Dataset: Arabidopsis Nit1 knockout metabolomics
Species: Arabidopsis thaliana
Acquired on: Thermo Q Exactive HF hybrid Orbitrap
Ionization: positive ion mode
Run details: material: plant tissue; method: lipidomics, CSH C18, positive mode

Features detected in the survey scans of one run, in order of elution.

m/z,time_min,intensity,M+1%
492.406,9.26,5.2e5,-
1114.293,9.27,1.5e6,-
1116.291,9.27,7.8e5,-
1199.395,9.27,6.9e5,-
1038.887,9.27,5.3e5,40
191.665,9.28,4.5e6,17
191.910,9.28,4.0e6,-
787.581,9.28,3.3e6,54
191.916,9.28,2.6e6,-
151.076,9.28,2.2e6,-
794.680,9.28,1.6e6,54
829.566,9.28,1.4e6,63
667.547,9.28,1.2e6,-
599.484,9.28,1.1e6,-
463.358,9.28,1.0e6,-
557.436,9.28,8.4e5,-
531.421,9.28,7.6e5,-
341.321,9.28,7.2e5,-
479.393,9.28,7.1e5,-
353.248,9.28,6.6e5,-
766.262,9.28,6.1e5,-
839.592,9.28,5.9e5,-
421.311,9.28,5.8e5,-
461.342,9.28,5.7e5,-
304.211,9.29,1.4e6,-
489.373,9.29,8.4e5,-
327.305,9.30,5.6e5,-
767.590,9.30,1.0e6,-
793.663,9.31,6.3e5,-
873.696,9.32,2.2e6,53
964.838,9.32,1.2e6,76
744.666,9.32,5.3e5,-
915.687,9.32,6.1e5,64
706.651,9.33,4.6e6,-
543.494,9.33,7.1e5,35
707.655,9.35,2.7e6,26
880.720,9.35,2.2e6,63
921.763,9.35,7.7e5,-
885.675,9.35,6.8e5,39
916.798,9.36,9.3e5,74
279.153,9.36,8.7e5,-
413.267,9.40,3.2e6,-
920.772,9.40,2.8e6,72
942.814,9.40,2.3e6,56
324.217,9.40,1.7e6,-
925.728,9.40,1.6e6,63
947.769,9.40,1.5e6,59
209.081,9.40,1.3e6,11
994.861,9.40,1.1e6,76
191.071,9.40,1.1e6,-
999.816,9.40,9.5e5,63
216.923,9.41,6.7e5,-
644.599,9.44,1.1e6,51
323.197,9.44,5.2e5,-
236.073,9.45,1.4e6,16
317.115,9.45,6.0e5,-
160.076,9.49,3.3e6,12
414.270,9.49,8.8e5,-
687.682,9.53,3.6e6,50
704.709,9.53,1.3e6,48
247.167,9.53,6.5e5,-
727.674,9.54,2.3e6,58
896.790,9.55,8.6e5,65
1068.351,9.56,2.1e6,99
532.546,9.56,5.8e5,39
981.807,9.57,5.3e5,74
1016.845,9.58,4.4e6,77
780.667,9.58,7.2e5,59
369.352,9.58,6.5e5,31
1021.800,9.59,1.8e6,78
679.619,9.59,5.6e5,-
749.624,9.59,5.2e5,52
681.560,9.60,7.4e5,38
477.447,9.60,6.0e5,44
676.604,9.60,5.3e5,-
214.102,9.61,1.4e6,-
214.100,9.62,1.0e6,-
133.590,9.63,1.1e6,35
133.701,9.63,8.7e5,22
133.812,9.63,7.3e5,-
844.741,9.63,5.2e5,-
795.613,9.65,8.6e5,61
812.640,9.65,8.4e5,75
896.675,9.65,6.9e5,55
383.331,9.65,5.9e5,27
658.615,9.67,7.3e5,47
772.698,9.69,1.6e6,53
995.864,9.69,1.5e6,-
999.816,9.69,1.1e6,68
940.835,9.69,5.0e5,68
891.685,9.69,6.4e5,53
994.860,9.72,2.0e6,-
966.852,9.72,7.2e5,72
996.867,9.72,5.4e5,-
917.701,9.72,7.5e5,60
726.699,9.74,6.8e5,47
731.654,9.74,6.7e5,39
279.146,9.74,5.4e5,-
1008.877,9.74,5.4e5,73
279.153,9.75,7.9e5,9
943.717,9.79,7.1e5,65
708.667,9.80,1.2e6,51
950.816,9.80,6.4e5,57
992.875,9.80,5.9e5,84
214.102,9.81,1.4e6,-
163.133,9.82,1.9e6,-
970.845,9.83,1.1e6,65
966.829,9.83,8.7e5,73
949.802,9.83,6.8e5,-
682.651,9.84,2.9e6,49
817.760,9.84,1.9e6,69
857.753,9.84,1.6e6,-
858.756,9.84,1.5e6,46
944.830,9.84,7.7e5,52
834.787,9.84,7.1e5,53
975.801,9.84,6.9e5,53
673.593,9.84,6.7e5,43
948.806,9.84,6.6e5,-
214.080,9.86,1.8e6,-
214.074,9.87,7.9e5,-
159.031,9.87,1.0e6,-
812.730,9.89,3.4e6,54
545.509,9.89,1.8e6,48
209.081,9.89,1.6e6,-
817.685,9.89,1.1e6,49
297.258,9.89,9.5e5,25
687.607,9.89,9.2e5,47
160.076,9.89,7.1e5,-
279.153,9.91,9.7e5,12
1142.370,9.92,2.2e6,102
369.352,9.92,6.7e5,28
664.604,9.92,8.0e5,46
203.180,9.93,1.2e6,16
191.180,9.93,8.4e5,-
725.565,9.94,7.0e5,61
672.631,10.00,8.3e5,48
545.509,10.00,3.0e6,50
817.685,10.00,9.3e5,67
477.447,10.00,8.7e5,39
226.952,10.00,8.4e5,-
779.669,10.00,6.5e5,47
214.102,10.02,1.6e6,-
893.702,10.05,6.5e5,63
381.352,10.05,6.1e5,-
942.851,10.05,6.1e5,-
848.763,10.05,5.1e5,-
851.711,10.05,9.0e5,67
839.669,10.06,6.4e5,73
846.756,10.07,2.4e6,67
919.716,10.07,5.4e5,72
1010.893,10.07,6.3e5,-
710.683,10.07,5.5e5,71
943.854,10.07,5.4e5,-
774.714,10.08,2.2e6,57
710.595,10.08,1.5e6,-
709.591,10.10,3.5e6,-
905.750,10.10,1.6e6,-
706.643,10.10,1.2e6,-
968.866,10.10,9.2e5,70
687.609,10.10,8.4e5,55
167.034,10.10,6.7e5,-
683.575,10.11,5.4e6,53
1014.829,10.11,5.0e6,84
1022.892,10.11,2.1e6,72
1019.785,10.11,1.3e6,89
747.609,10.11,9.9e5,73
203.180,10.11,9.2e5,24
299.274,10.11,9.1e5,-
690.620,10.11,8.9e5,52
1027.848,10.11,8.4e5,-
670.651,10.11,6.8e5,59
205.195,10.11,6.0e5,-
245.227,10.11,5.7e5,-
217.195,10.11,5.5e5,-
393.291,10.11,5.4e5,-
1011.896,10.11,5.0e5,41
131.163,10.12,2.0e6,-
214.106,10.12,6.3e5,-
1028.851,10.15,7.2e5,38
994.886,10.15,2.6e6,73
160.076,10.15,1.6e6,-
945.732,10.15,1.4e6,66
231.196,10.15,9.7e5,20
1008.900,10.15,6.4e5,70
231.447,10.15,6.3e5,-
987.717,10.15,6.1e5,67
231.204,10.15,5.5e5,21
129.102,10.16,5.4e5,-
214.102,10.17,1.3e6,-
144.175,10.17,6.8e5,-
952.828,10.17,1.6e6,52
681.635,10.18,1.9e6,64
686.646,10.19,2.8e6,49
754.730,10.20,3.2e6,-
760.688,10.20,1.3e6,-
999.856,10.20,5.8e5,-
279.153,10.21,9.3e5,-
759.685,10.22,2.1e6,-
755.734,10.22,1.6e6,32
425.802,10.22,5.7e5,-
790.782,10.23,5.5e6,61
950.819,10.23,5.3e6,61
955.775,10.23,1.7e6,69
233.113,10.23,6.1e5,-
749.624,10.25,6.2e5,57
999.810,10.26,8.7e5,84
814.745,10.26,6.4e5,51
994.857,10.28,2.5e6,71
713.565,10.30,1.5e6,-
675.609,10.30,1.1e6,56
886.787,10.30,6.7e5,56
682.651,10.30,5.8e5,42
845.717,10.31,2.0e6,68
173.160,10.31,1.0e6,11
243.211,10.31,9.1e5,-
173.406,10.31,8.5e5,-
1072.988,10.31,8.0e5,28
175.148,10.31,7.2e5,-
736.699,10.31,7.1e5,67
325.290,10.31,5.3e5,-
135.117,10.31,5.2e5,-
720.667,10.31,5.1e5,50
173.156,10.32,1.7e6,11
710.682,10.32,1.3e6,47
285.258,10.32,9.2e5,-
257.227,10.32,9.2e5,16
297.258,10.32,8.9e5,28
1005.805,10.32,8.4e5,94
327.305,10.32,8.0e5,17
161.133,10.32,7.9e5,-
147.117,10.32,7.6e5,-
299.274,10.32,7.5e5,18
1071.986,10.32,7.4e5,-
714.568,10.32,5.8e5,-
173.411,10.32,5.5e5,-
463.431,10.32,5.4e5,-
944.830,10.33,6.2e5,73
271.243,10.33,5.3e5,-
369.352,10.34,6.1e5,41
666.619,10.34,5.7e5,-
404.778,10.35,6.9e5,35
205.196,10.35,5.4e5,-
217.195,10.36,5.6e5,16
203.180,10.37,1.2e6,18
191.180,10.37,8.4e5,-
808.551,10.37,7.8e5,49
216.923,10.39,7.0e5,-
853.727,10.40,2.4e6,70
477.446,10.40,1.8e6,41
413.267,10.40,1.7e6,31
750.714,10.40,1.3e6,70
755.669,10.40,7.1e5,53
836.730,10.42,7.3e5,68
944.867,10.42,6.1e5,64
895.717,10.42,5.9e5,64
992.882,10.45,1.8e6,82
712.698,10.45,5.4e5,52
920.860,10.45,5.1e5,77
214.102,10.48,1.6e6,-
706.651,10.50,4.5e6,60
996.898,10.50,3.0e6,62
711.607,10.50,1.4e6,64
947.748,10.50,1.4e6,52
209.081,10.50,1.3e6,-
970.882,10.50,1.2e6,70
231.700,10.50,1.0e6,24
1010.915,10.50,7.6e5,53
776.729,10.50,6.5e5,68
231.708,10.50,6.5e5,-
231.951,10.50,6.5e5,-
167.034,10.50,6.5e5,-
989.732,10.50,5.4e5,71
921.732,10.50,5.3e5,57
689.625,10.50,5.0e5,54
692.636,10.53,6.7e5,48
203.180,10.53,6.5e5,-
725.622,10.53,4.7e6,60
685.591,10.53,2.6e6,48
694.651,10.53,1.7e6,54
299.274,10.53,6.6e5,17
699.606,10.53,6.5e5,56
957.790,10.55,3.6e6,67
214.074,10.56,5.8e5,-
959.796,10.57,1.0e6,22
880.792,10.59,3.1e6,69
698.683,10.59,6.6e5,57
885.748,10.60,5.6e5,58
790.745,10.60,1.4e6,-
141.001,10.62,4.7e6,6
214.106,10.62,6.9e5,-
791.748,10.63,7.4e5,30
816.761,10.63,2.0e6,53
302.145,10.63,1.6e6,-
787.717,10.63,1.1e6,-
821.716,10.63,7.3e5,63
978.850,10.63,5.6e5,71
888.803,10.63,5.0e5,58
214.100,10.65,1.5e6,-
788.720,10.65,7.4e5,-
847.732,10.66,3.8e6,63
782.761,10.66,2.1e6,49
413.267,10.66,2.0e6,28
1027.847,10.66,1.9e6,56
749.625,10.66,9.9e5,65
395.368,10.66,7.6e5,29
392.779,10.66,7.3e5,48
463.431,10.66,6.5e5,-
1022.892,10.67,4.1e6,66
784.550,10.67,1.1e6,54
410.779,10.67,6.2e5,55
987.854,10.67,5.5e5,75
714.678,10.67,5.0e5,42
279.153,10.67,1.0e6,-
716.584,10.69,5.0e5,-
1074.000,10.71,8.9e5,107
285.258,10.71,9.9e5,24
715.580,10.71,9.8e5,-
173.660,10.71,9.1e5,12
547.516,10.71,8.8e5,-
243.211,10.71,7.6e5,-
299.274,10.71,6.9e5,-
327.305,10.71,6.7e5,20
161.133,10.71,6.1e5,-
147.117,10.71,5.7e5,-
677.625,10.71,5.5e5,51
173.664,10.71,5.3e5,-
135.117,10.71,5.1e5,-
175.149,10.71,5.0e5,-
562.536,10.72,7.4e5,52
778.745,10.74,1.1e6,72
795.700,10.74,7.0e5,65
880.792,10.75,4.1e6,63
885.748,10.75,7.0e5,60
992.845,10.75,4.4e6,81
850.788,10.75,1.8e6,60
997.800,10.75,1.7e6,68
747.609,10.75,1.0e6,63
747.682,10.75,6.1e5,60
352.249,10.75,5.3e5,-
130.161,10.75,5.2e5,-
856.792,10.78,9.8e5,63
855.743,10.78,6.8e5,-
877.807,10.80,3.5e6,36
881.758,10.80,1.8e6,56
409.384,10.80,8.3e5,41
749.697,10.80,5.6e5,62
923.748,10.80,5.4e5,-
910.783,10.80,5.2e5,-
830.776,10.83,2.0e6,62
972.898,10.83,1.0e6,51
949.764,10.83,8.1e5,74
232.204,10.83,6.0e5,16
998.913,10.84,1.2e6,78
214.074,10.84,6.8e5,-
848.582,10.84,5.9e5,59
424.794,10.85,1.3e6,50
214.074,10.86,5.9e5,-
961.812,10.88,1.9e6,23
1024.930,10.89,7.7e5,65
975.779,10.89,7.0e5,65
411.786,10.91,1.0e6,40
982.875,10.91,9.0e5,42
983.820,10.93,7.1e5,77
978.865,10.93,3.3e6,77
696.667,10.93,5.3e5,57
985.822,10.94,8.4e5,58
868.829,10.96,9.9e5,-
939.913,10.96,7.7e5,67
613.572,10.97,1.5e6,54
423.399,10.97,7.6e5,34
890.764,10.97,5.3e5,69
913.779,10.97,2.9e6,67
830.777,10.97,1.5e6,64
806.535,10.97,6.1e5,57
1060.946,10.98,5.7e5,81
413.267,11.00,2.2e6,-
844.792,11.03,1.5e6,60
562.536,11.04,9.0e5,46
395.368,11.04,6.7e5,36
327.305,11.04,6.5e5,31
823.732,11.04,4.4e6,67
463.431,11.04,6.3e5,39
810.792,11.04,5.9e5,60
839.706,11.05,5.5e5,57
815.748,11.06,5.1e5,50
780.761,11.08,1.2e6,55
414.270,11.08,6.4e5,-
850.598,11.08,5.2e5,66
425.802,11.09,1.8e6,-
226.952,11.09,9.0e5,-
279.153,11.09,8.4e5,14
913.779,11.10,1.8e6,63
426.304,11.11,8.0e5,38
613.572,11.11,5.4e5,48
909.789,11.14,3.8e6,69
397.384,11.14,2.8e6,29
878.819,11.14,2.5e6,59
1025.832,11.14,2.4e6,79
953.812,11.14,2.4e6,77
747.609,11.14,2.2e6,55
